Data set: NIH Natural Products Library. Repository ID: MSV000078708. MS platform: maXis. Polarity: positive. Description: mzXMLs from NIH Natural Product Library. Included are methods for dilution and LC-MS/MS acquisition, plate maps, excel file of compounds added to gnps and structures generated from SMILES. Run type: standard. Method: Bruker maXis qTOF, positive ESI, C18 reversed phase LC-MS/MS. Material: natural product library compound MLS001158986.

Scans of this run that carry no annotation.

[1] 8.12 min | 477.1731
main peaks (above 20% of base peak): [365.193 / 413.252 / 172.115 / 311.920 / 171.065 / 301.148 / 174.116 / 176.113 / 253.067 / 364.905]

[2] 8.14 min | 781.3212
main peaks (above 20% of base peak): [413.265 / 391.281 / 414.268 / 392.285]
other peaks (below 20%): [301.140 / 189.014 / 393.288 / 279.154 / 415.272 / 171.004]

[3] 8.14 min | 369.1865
main peaks (above 20% of base peak): [127.039 / 99.046]
other peaks (below 20%): [128.045 / 100.045 / 167.003 / 324.334 / 142.157 / 286.185 / 290.809 / 364.301]

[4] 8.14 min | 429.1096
main peaks (above 20% of base peak): [391.279 / 360.161 / 226.947 / 260.037 / 382.405 / 180.971 / 243.079 / 312.301 / 329.147 / 158.964]

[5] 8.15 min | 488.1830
main peaks (above 20% of base peak): [121.067 / 184.899 / 331.190 / 207.025 / 409.788 / 107.968 / 130.951 / 160.070 / 167.067 / 202.106]

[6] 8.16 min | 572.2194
main peaks (above 20% of base peak): [248.128 / 202.122 / 460.265 / 400.246 / 175.110 / 512.369 / 266.140 / 348.142 / 288.120 / 220.132]

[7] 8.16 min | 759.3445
main peaks (above 20% of base peak): [391.281 / 392.284]
other peaks (below 20%): [757.511 / 279.157]

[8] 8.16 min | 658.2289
main peaks (above 20% of base peak): [246.148 / 201.122 / 434.181 / 228.136 / 598.402 / 486.276 / 247.132 / 310.162 / 192.068 / 247.155]

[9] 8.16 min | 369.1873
main peaks (above 20% of base peak): [99.047 / 127.039 / 114.906 / 171.936 / 285.004 / 106.987 / 139.138 / 173.167 / 283.283 / 149.044]

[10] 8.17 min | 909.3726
main peaks (above 20% of base peak): [537.402 / 538.397 / 572.391 / 524.374 / 905.609 / 907.618 / 202.166 / 539.385 / 385.920 / 195.100]

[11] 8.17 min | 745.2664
main peaks (above 20% of base peak): [379.231 / 685.465 / 686.475 / 491.345 / 514.331 / 625.440 / 512.304 / 663.490 / 272.232 / 664.506]

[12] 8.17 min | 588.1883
main peaks (above 20% of base peak): [562.704 / 554.841 / 586.375 / 529.358 / 107.965 / 199.082 / 431.361 / 586.032 / 134.097 / 226.114]
